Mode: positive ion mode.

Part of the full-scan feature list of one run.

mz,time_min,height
111.010,0.70,2.8e2
140.962,0.70,2.7e2
640.881,0.70,1.6e2
413.881,0.70,1.5e2
641.874,0.70,1.4e2
382.931,0.70,1.3e2
669.835,0.70,1.2e2
151.037,0.70,1.1e2
270.947,0.70,6.5e1
110.002,0.71,7.5e2
223.989,0.71,3.5e2
182.963,0.71,3.4e2
213.916,0.71,2.6e2
200.973,0.71,2.5e2
254.944,0.71,2.0e2
225.988,0.71,1.3e2
184.962,0.71,1.3e2
128.021,0.71,1.3e2
638.883,0.71,1.2e2
639.880,0.71,1.2e2
671.834,0.71,1.2e2
670.835,0.71,1.1e2
384.926,0.71,1.0e2
112.968,0.71,1.0e2
642.873,0.71,9.6e1
202.972,0.71,8.6e1
444.834,0.71,7.5e1
672.826,0.71,7.4e1
410.924,0.71,7.3e1
383.929,0.71,6.5e1
700.789,0.71,6.1e1
244.873,0.71,5.5e1
526.901,0.71,5.3e1
112.007,0.72,2.7e2
114.989,0.72,1.4e2
268.947,0.72,9.8e1
231.927,0.72,9.5e1
214.916,0.72,9.4e1
201.978,0.72,8.8e1
100.026,0.72,5.3e1
426.822,0.77,3.3e2
494.809,0.77,2.3e2
512.780,0.77,1.9e2
762.666,0.77,1.7e2
662.731,0.77,1.6e2
578.773,0.77,1.5e2
830.651,0.77,1.4e2
914.619,0.77,1.2e2
428.821,0.77,1.2e2
258.902,0.77,1.2e2
410.847,0.77,1.2e2
814.682,0.77,1.1e2
1082.538,0.77,1.1e2
596.742,0.77,1.0e2
646.756,0.77,1.0e2
916.615,0.77,1.0e2
898.640,0.77,9.1e1
730.720,0.77,8.9e1
900.633,0.77,7.6e1
664.732,0.77,7.1e1
274.873,0.78,1.1e3
510.782,0.78,5.0e2
276.874,0.78,2.5e2
678.706,0.78,1.9e2
594.746,0.78,1.8e2
680.708,0.78,1.2e2
778.638,0.78,1.1e2
764.664,0.78,9.8e1
832.657,0.78,9.2e1
1100.514,0.78,8.8e1
1074.541,0.78,5.2e1
290.845,0.79,2.7e3
122.923,0.79,1.2e3
292.847,0.79,9.8e2
526.755,0.79,6.3e2
542.732,0.79,4.7e2
190.913,0.79,3.7e2
528.753,0.79,3.0e2
544.730,0.79,2.8e2
358.835,0.79,2.5e2
124.924,0.79,2.4e2
460.768,0.79,2.3e2
444.795,0.79,2.0e2
610.720,0.79,1.6e2
694.678,0.79,1.5e2
294.848,0.79,1.3e2
1020.519,0.79,9.4e1
1098.505,0.79,8.7e1
360.833,0.79,8.6e1
1072.515,0.79,7.6e1
207.893,0.79,7.6e1
870.560,0.79,7.3e1
1076.537,0.79,5.4e1
206.882,0.80,1.7e3
208.886,0.80,5.5e2
458.768,0.80,4.7e2
212.844,0.80,2.4e2
380.765,0.80,1.3e2
448.755,0.80,1.0e2
612.720,0.80,9.6e1
